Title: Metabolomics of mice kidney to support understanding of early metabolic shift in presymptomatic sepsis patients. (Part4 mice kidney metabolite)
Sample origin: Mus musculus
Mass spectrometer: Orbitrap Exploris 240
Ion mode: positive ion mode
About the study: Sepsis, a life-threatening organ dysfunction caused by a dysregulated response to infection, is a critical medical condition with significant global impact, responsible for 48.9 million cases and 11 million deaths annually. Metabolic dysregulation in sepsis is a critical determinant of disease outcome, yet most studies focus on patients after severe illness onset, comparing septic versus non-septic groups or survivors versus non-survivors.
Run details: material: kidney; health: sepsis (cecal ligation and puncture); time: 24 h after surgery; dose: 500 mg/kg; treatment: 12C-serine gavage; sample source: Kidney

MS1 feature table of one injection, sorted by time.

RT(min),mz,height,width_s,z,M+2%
2.07,262.176,4.6e5,4,1,-
2.07,116.071,3.6e5,7,-,-
2.08,102.055,3.0e5,4,-,-
2.09,190.964,7.7e5,4,1,4
2.09,189.073,3.1e5,7,-,-
2.12,89.964,5.2e5,9,-,-
2.13,117.959,1.3e6,24,1,-
2.13,264.101,5.7e5,3,1,5
2.13,361.220,2.7e5,3,1,-
2.14,101.060,1.7e6,5,1,-
2.14,146.118,2.5e5,5,1,-
2.16,230.113,9.9e5,4,1,-
2.16,80.049,5.1e5,11,-,-
2.16,212.103,2.5e5,5,1,-
2.17,189.123,1.6e6,4,1,-
2.19,72.081,2.9e5,3,-,-
2.20,201.123,2.7e5,5,1,-
2.22,246.156,3.5e5,5,1,-
2.22,72.081,2.9e5,7,-,-
2.22,141.959,2.7e5,7,-,-
2.25,256.082,3.1e5,5,1,-
2.25,457.169,3.1e5,5,1,7
2.25,261.145,3.0e5,5,1,-
2.27,69.045,4.3e5,17,-,-
2.29,158.118,5.4e5,4,1,-
2.29,233.095,2.4e5,8,-,-
2.31,204.087,2.5e5,4,-,-
2.33,353.029,9.2e5,3,1,15
2.33,249.983,6.0e5,5,1,10
2.33,102.055,4.7e5,5,1,-
2.33,352.021,3.7e5,3,-,-
2.33,555.999,2.7e5,3,1,40
2.33,172.040,2.5e5,4,-,-
2.36,278.153,4.9e5,4,1,-
2.37,162.112,3.4e5,5,1,-
2.41,89.964,6.1e5,6,-,-
2.41,237.090,3.3e5,4,1,-
2.43,117.959,1.4e6,30,-,-
2.44,85.028,4.1e5,3,-,-
2.44,250.128,3.9e5,7,1,-
2.47,145.049,6.0e5,5,1,-
2.47,90.055,3.1e5,3,1,-
2.47,73.969,3.1e5,96,-,-
2.48,85.028,5.5e5,4,-,-
2.48,183.074,3.3e5,4,-,-
2.51,113.034,5.4e5,4,1,-
2.56,276.167,7.4e5,4,1,-
2.60,69.045,4.1e5,3,-,-
2.60,120.065,3.2e5,5,-,-
2.61,218.113,1.5e6,5,1,1
2.61,200.103,1.2e6,4,1,-
2.61,201.087,9.8e5,5,1,-
2.61,191.103,6.6e5,5,1,-
2.61,80.049,3.4e5,12,-,-
2.63,286.140,6.6e5,5,1,-
2.66,69.045,4.3e5,4,-,-
2.67,306.159,1.3e6,5,1,4
2.71,304.162,4.9e5,5,1,-
2.71,218.139,3.9e5,5,1,-
2.72,69.045,4.6e5,8,-,-
2.77,117.959,1.4e6,12,-,-
2.80,188.074,5.3e5,5,1,5
2.82,309.138,8.9e5,5,1,4
2.82,124.039,2.4e5,5,1,-
2.84,73.028,3.7e5,2,-,-
2.85,150.076,1.8e6,5,1,-
2.85,115.039,6.8e5,5,1,-
2.85,85.028,5.3e5,5,1,-
2.85,182.102,3.1e5,5,1,-
2.87,248.124,4.8e5,7,1,-
2.88,73.028,3.2e5,4,-,-
2.94,310.176,3.2e5,5,1,-
2.95,117.959,1.4e6,5,-,-
2.95,69.045,4.5e5,16,-,-
3.02,166.086,3.5e5,4,-,-
3.07,117.959,1.4e6,7,-,-
3.08,72.081,7.9e5,5,1,-
3.10,204.087,6.1e5,5,1,-
3.17,212.113,7.4e5,5,1,-
3.18,163.060,5.2e5,5,1,-
3.18,217.068,4.9e5,5,1,-
3.18,162.076,3.4e5,5,1,-
3.27,306.159,5.6e5,5,1,4
3.27,135.969,4.0e5,81,1,-
3.28,117.959,1.4e6,10,-,-
3.30,191.103,1.1e6,5,1,1
3.32,80.049,4.5e5,57,-,-
3.34,112.050,7.1e5,5,1,-
3.34,139.050,6.4e5,4,1,-
3.34,278.117,5.5e5,5,1,6
3.34,244.093,3.9e5,5,1,-
3.37,117.959,1.4e6,8,-,-
3.38,251.106,6.6e5,5,1,4
3.44,89.964,7.5e5,70,1,-
3.44,69.045,4.6e5,42,-,-
3.48,117.959,1.4e6,8,-,-
3.48,389.214,2.9e5,6,1,-
3.49,246.145,9.6e5,5,1,-
3.50,304.162,2.9e5,4,1,-
3.53,201.087,5.6e5,5,1,-
3.55,175.108,1.2e6,5,1,-
3.55,72.081,4.1e5,6,1,-
3.55,205.118,2.9e5,5,1,-
3.57,107.070,2.7e5,6,1,-
3.68,117.959,1.5e6,10,-,-
3.68,80.049,4.5e5,12,-,-
3.69,136.062,1.6e6,5,1,-
3.69,317.193,3.7e5,6,1,-
3.70,264.873,2.5e5,72,-,-
3.75,117.959,1.4e6,6,-,-
3.78,246.145,1.8e6,5,1,1
3.78,86.096,7.1e5,2,-,-
3.78,208.653,2.8e5,5,2,-
3.84,232.027,5.9e5,5,1,9
3.84,69.070,4.7e5,3,1,-
3.84,447.203,3.4e5,3,-,-
3.84,448.210,2.5e5,3,1,-
3.84,317.116,2.5e5,3,1,16
3.86,116.107,9.0e5,4,1,-
3.87,247.140,2.8e5,6,1,-
3.90,218.139,1.8e6,6,1,-
3.91,117.959,1.3e6,6,-,-
3.92,80.049,4.5e5,12,-,-
3.94,89.964,7.0e5,19,-,-
3.96,117.959,1.3e6,10,-,-
3.96,232.129,2.7e5,6,1,-
3.98,96.159,1.9e6,2,-,-
3.98,290.182,3.2e5,5,1,-
3.99,73.969,2.7e5,8,-,-
4.03,189.123,1.7e6,5,1,-
4.03,242.089,5.8e5,6,1,9
4.04,95.153,1.3e6,3,1,2
4.05,191.103,5.5e5,5,1,-
4.06,140.152,3.0e5,5,-,-
4.07,150.055,1.3e6,4,-,-
4.10,118.086,1.2e6,34,-,-
4.11,150.055,1.6e6,4,1,-
4.11,168.065,1.5e6,6,1,-
4.11,69.045,5.6e5,23,-,-
4.14,117.959,1.4e6,6,-,-
4.14,80.049,5.6e5,9,-,-
4.15,73.969,3.1e5,41,-,-
4.17,87.100,1.7e6,5,-,-
4.18,317.116,9.9e5,5,1,16
4.18,345.225,7.0e5,5,1,-
4.18,475.169,3.0e5,5,2,-
4.19,232.027,1.5e6,6,1,9
4.19,448.210,1.1e6,4,1,5
4.19,447.202,7.5e5,5,-,-
4.19,578.297,5.6e5,5,1,8
4.19,363.121,5.6e5,5,1,-
4.19,763.312,4.4e5,5,-,-
4.19,502.130,4.0e5,5,2,-
4.19,894.406,3.7e5,4,1,18
4.19,764.317,3.7e5,4,1,16
4.19,154.084,2.9e5,5,-,-
4.19,317.182,2.9e5,5,1,-
4.19,633.224,2.8e5,4,1,21
4.19,474.667,2.8e5,4,-,-
4.22,221.095,1.0e6,5,1,5
4.22,237.090,5.8e5,4,-,-
4.22,260.160,2.7e5,3,-,-
4.24,222.112,1.9e6,5,1,-
4.24,143.081,5.5e5,3,-,-
4.24,246.079,4.9e5,3,-,-
4.25,90.055,2.8e5,3,-,-
4.26,268.140,1.5e6,3,1,-
4.26,117.959,1.2e6,9,-,-
4.26,343.161,5.7e5,5,-,-
4.26,89.964,4.1e5,14,-,-
4.26,74.096,3.4e5,5,-,-
4.27,355.173,4.5e5,3,-,-
4.28,138.043,1.1e6,5,1,-
4.28,90.055,9.4e5,3,1,-
4.28,175.002,8.4e5,3,1,8
4.28,236.971,5.0e5,3,-,-
4.28,132.066,4.2e5,4,-,-
4.28,373.009,2.4e5,3,-,-
4.29,208.640,5.7e5,4,2,-
4.29,331.209,2.8e5,3,-,-
4.29,522.829,2.6e5,3,-,-
4.30,215.103,2.9e5,3,-,-
4.30,104.107,2.6e5,43,-,-
4.32,118.086,9.9e5,47,-,-
4.32,255.481,6.3e5,3,3,-
4.32,243.145,3.5e5,2,-,-
4.32,351.159,2.8e5,2,-,-
4.33,193.064,4.3e5,4,-,-
4.33,335.006,3.9e5,4,-,-
4.33,463.234,2.8e5,2,-,-
4.34,181.026,2.7e5,3,-,-
4.35,345.250,4.8e5,3,-,-
4.35,503.283,2.9e5,3,-,-
4.35,354.115,2.5e5,3,-,-
4.36,319.140,3.2e5,3,-,-
4.38,139.050,5.5e5,3,-,-
4.38,152.107,4.8e5,7,1,-
4.38,167.091,4.7e5,10,1,-
4.38,146.118,4.4e5,8,1,-
4.38,121.040,2.7e5,3,-,-
